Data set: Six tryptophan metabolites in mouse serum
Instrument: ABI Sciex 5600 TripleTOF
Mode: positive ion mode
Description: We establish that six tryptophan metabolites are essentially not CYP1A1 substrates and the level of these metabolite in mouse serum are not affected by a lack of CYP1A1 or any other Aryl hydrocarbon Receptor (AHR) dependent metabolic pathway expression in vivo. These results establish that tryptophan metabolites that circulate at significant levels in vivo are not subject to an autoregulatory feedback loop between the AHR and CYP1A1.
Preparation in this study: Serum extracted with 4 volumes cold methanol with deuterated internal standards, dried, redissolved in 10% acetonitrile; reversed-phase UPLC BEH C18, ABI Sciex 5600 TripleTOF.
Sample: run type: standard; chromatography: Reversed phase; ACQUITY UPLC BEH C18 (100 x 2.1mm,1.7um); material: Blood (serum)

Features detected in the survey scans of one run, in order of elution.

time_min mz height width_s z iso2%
14.02 840.5041 7.8e2 24 - -
14.02 60.0442 5.9e2 26 - -
14.06 796.5807 1.5e3 40 - -
14.06 674.3959 1.5e3 21 - -
14.06 871.6045 1.2e3 33 - -
14.06 960.5381 1.2e3 12 - -
14.06 870.6000 1.1e3 21 - -
14.06 143.9587 1.0e3 238 - -
14.06 418.7477 9.5e2 26 - -
14.06 632.4622 9.1e2 19 - -
14.06 363.1625 7.5e2 36 - -
14.06 84.9944 6.4e2 166 - -
14.10 886.5420 1.5e3 67 - -
14.10 765.5621 1.1e3 43 - -
14.10 447.3838 9.5e2 76 - -
14.10 893.5934 8.9e2 17 - -
14.14 595.3798 1.5e3 31 - -
14.14 849.5770 1.5e3 19 - -
14.14 899.5777 1.4e3 29 - -
14.14 877.5339 1.4e3 33 - -
14.14 616.3574 1.4e3 43 - -
14.14 836.5319 1.0e3 36 - -
14.14 781.0652 9.2e2 14 - -
14.14 769.5544 7.1e2 24 - -
14.18 628.3585 1.6e3 21 - -
14.18 690.4281 1.5e3 19 - -
14.18 815.5654 1.4e3 38 - -
14.18 806.4605 1.1e3 24 - -
14.18 898.5014 1.0e3 40 - -
14.18 366.3740 7.8e2 26 - -
14.18 418.2506 6.7e2 24 - -
14.22 860.5007 1.4e3 19 - -
14.22 858.4933 1.2e3 19 - -
14.22 732.4394 1.2e3 40 - -
14.22 432.2778 1.0e3 52 - -
14.22 870.5885 1.0e3 21 - -
14.22 912.5469 8.7e2 52 - -
14.22 752.4083 6.1e2 26 - -
14.22 692.4157 5.9e2 31 - -
14.26 632.3918 9.6e2 38 - -
14.26 722.4248 8.8e2 14 - -
14.26 950.5283 7.9e2 29 - -
14.26 226.1797 6.1e2 40 - -
14.30 663.4073 1.3e3 26 - -
14.30 798.5300 1.3e3 21 - -
14.30 389.2554 9.3e2 40 - -
14.30 431.2588 8.9e2 21 - -
14.30 734.5649 8.2e2 21 - -
14.30 271.1512 8.0e2 21 - -
14.30 805.0622 7.4e2 19 - -
14.30 932.5073 7.3e2 19 - -
14.30 85.9403 7.0e2 36 - -
14.34 704.5181 1.2e3 26 - -
14.34 682.4233 1.2e3 19 - -
14.34 397.7547 1.2e3 67 - -
14.34 406.7434 1.2e3 55 - -
14.34 750.4530 1.0e3 31 - -
14.34 769.4709 8.6e2 59 - -
14.38 607.3806 1.4e3 14 - -
14.38 910.5378 1.4e3 29 - -
14.38 337.1652 1.1e3 21 - -
14.38 766.4293 1.0e3 24 - -
14.38 708.4453 1.0e3 31 - -
14.38 440.3572 1.0e3 14 - -
14.38 663.4420 1.0e3 19 - -
14.38 672.3858 8.6e2 19 - -
14.38 359.2064 7.0e2 36 - -
14.41 477.3154 1.5e3 59 - -
14.41 980.5795 1.4e3 43 - -
14.41 809.4598 1.1e3 21 - -
14.41 726.4235 1.1e3 24 - -
14.41 730.4294 1.1e3 24 - -
14.41 665.4279 8.4e2 14 - -
14.41 694.4251 7.8e2 50 - -
14.41 315.1791 6.0e2 14 - -
14.45 894.5199 1.3e3 19 - -
14.45 804.4916 1.1e3 14 - -
14.45 702.4355 1.1e3 62 - -
14.45 863.5175 1.1e3 64 - -
14.45 776.4383 8.2e2 26 - -
14.45 752.4371 6.4e2 19 - -
14.45 575.5032 5.9e2 21 - -
14.45 500.3156 5.8e2 40 - -
14.45 329.1947 4.5e2 36 - -
14.49 799.5686 1.3e3 83 - -
14.49 525.3730 1.2e3 55 - -
14.49 760.4656 1.2e3 19 - -
14.49 420.2503 1.0e3 86 - -
14.49 750.5304 9.1e2 14 - -
14.49 736.4406 7.5e2 55 - -
14.49 811.0327 6.6e2 33 - -
14.53 838.5572 1.6e3 105 1 -
14.53 602.3432 1.3e3 19 - -
14.53 815.5558 1.3e3 17 - -
14.53 926.5363 1.2e3 50 - -
14.53 295.2636 7.6e2 21 - -
14.53 397.2167 6.4e2 10 - -
14.53 419.2456 6.2e2 33 - -
14.53 874.5148 5.9e2 21 - -
14.53 421.8005 5.5e2 19 - -
14.53 407.2424 4.5e2 12 - -
14.57 871.5498 1.5e3 93 - -
14.57 746.4573 1.0e3 50 - -
14.57 995.5524 6.5e2 24 - -
14.57 907.5706 6.5e2 36 - -
14.57 756.4405 4.2e2 21 - -
14.61 395.2214 1.3e3 14 - -
14.61 889.5485 1.1e3 29 - -
14.61 918.5399 7.5e2 40 - -
14.61 911.5429 6.1e2 33 - -
14.61 755.4538 5.8e2 21 - -
14.61 108.0806 5.7e2 55 - -
14.65 636.4235 1.5e3 50 - -
14.65 650.4370 1.5e3 10 - -
14.65 559.1329 1.5e3 12 - -
14.65 738.4318 1.4e3 17 - -
14.65 886.5077 1.2e3 14 - -
14.65 355.0710 8.7e2 12 - -
14.65 764.4369 7.7e2 12 - -
14.65 738.5085 5.2e2 17 - -
14.65 865.5238 4.8e2 24 - -
14.69 560.1326 9.9e2 12 - -
14.69 882.5097 8.0e2 21 - -
14.69 648.4211 7.9e2 40 - -
14.69 792.4440 7.2e2 17 - -
14.69 960.5453 6.9e2 40 - -
14.69 561.1303 6.1e2 10 - -
14.69 720.4435 5.8e2 36 - -
14.69 929.5587 5.5e2 19 - -
14.73 625.3885 7.3e2 14 - -
14.73 397.7580 6.4e2 19 - -
14.73 699.4024 6.2e2 19 - -
14.77 754.4482 1.2e3 76 - -
14.77 994.5495 9.6e2 67 - -
14.77 770.4601 8.4e2 24 - -
14.77 706.4598 8.2e2 24 - -
14.77 740.4478 6.9e2 38 - -
14.77 630.3739 5.5e2 21 - -
14.77 758.4643 5.5e2 21 - -
14.85 698.4013 1.3e3 24 - -
14.85 842.5217 9.4e2 24 - -
14.85 873.5628 9.1e2 17 - -
14.89 815.5502 1.5e3 36 - -
14.89 910.5290 1.4e3 26 - -
14.89 808.4702 8.6e2 48 - -
14.89 666.4325 8.0e2 24 - -
14.89 786.4821 6.1e2 17 - -
14.93 891.5214 1.1e3 31 - -
14.93 821.5334 1.0e3 14 - -
14.93 726.4357 9.2e2 33 - -
14.93 811.5333 7.8e2 12 - -
14.93 889.5237 7.4e2 14 - -
14.93 680.4136 6.6e2 31 - -
14.93 753.5827 6.4e2 19 - -
14.93 315.1778 5.2e2 24 - -
14.97 312.3262 1.0e3 21 - -
14.97 718.5620 9.3e2 19 - -
14.97 363.1646 5.0e2 21 - -
15.01 797.5575 1.1e3 14 - -
15.05 298.3115 1.2e3 12 - -
15.05 718.4656 1.1e3 26 - -
15.05 700.4172 8.5e2 52 - -
15.05 626.4005 7.6e2 26 - -
15.05 409.7549 7.2e2 52 - -
15.09 916.5828 1.4e3 24 - -
15.09 83.9967 1.4e3 290 - -
15.09 906.5043 1.0e3 33 - -
15.09 742.4631 6.3e2 19 - -
15.09 680.4485 6.3e2 14 - -
15.13 504.3456 1.5e3 62 - -
15.13 742.5333 1.3e3 24 - -
15.13 792.4735 1.1e3 29 - -
15.13 777.5807 1.1e3 43 1 -
15.13 925.5192 9.6e2 21 - -
15.13 418.7471 9.1e2 55 - -
15.13 843.5813 8.5e2 45 - -
15.17 788.5281 1.5e3 21 - -
15.17 430.3776 1.2e3 29 - -
15.17 672.4222 1.1e3 52 - -
15.17 599.5034 1.1e3 31 - -
15.17 861.5370 9.2e2 38 - -
15.17 803.5956 8.7e2 24 - -
15.17 686.4029 8.7e2 38 - -
15.17 929.4795 8.4e2 31 - -
15.17 888.5088 6.8e2 17 - -
15.21 805.6157 1.4e3 19 - -
15.21 762.5064 1.4e3 52 1 -
15.21 908.5097 1.2e3 33 - -
15.21 876.5220 1.1e3 57 - -
15.21 802.0469 9.8e2 26 - -
15.21 676.4499 8.4e2 14 - -
15.21 339.1651 7.2e2 45 - -
15.21 434.7685 6.7e2 57 - -
15.25 753.5231 1.4e3 69 - -
15.25 885.4943 1.3e3 19 - -
15.25 424.2694 1.2e3 21 - -
15.25 811.5444 1.0e3 14 - -
15.25 936.5479 8.9e2 21 - -
15.25 421.8004 8.5e2 19 - -
15.25 646.4047 8.4e2 14 - -
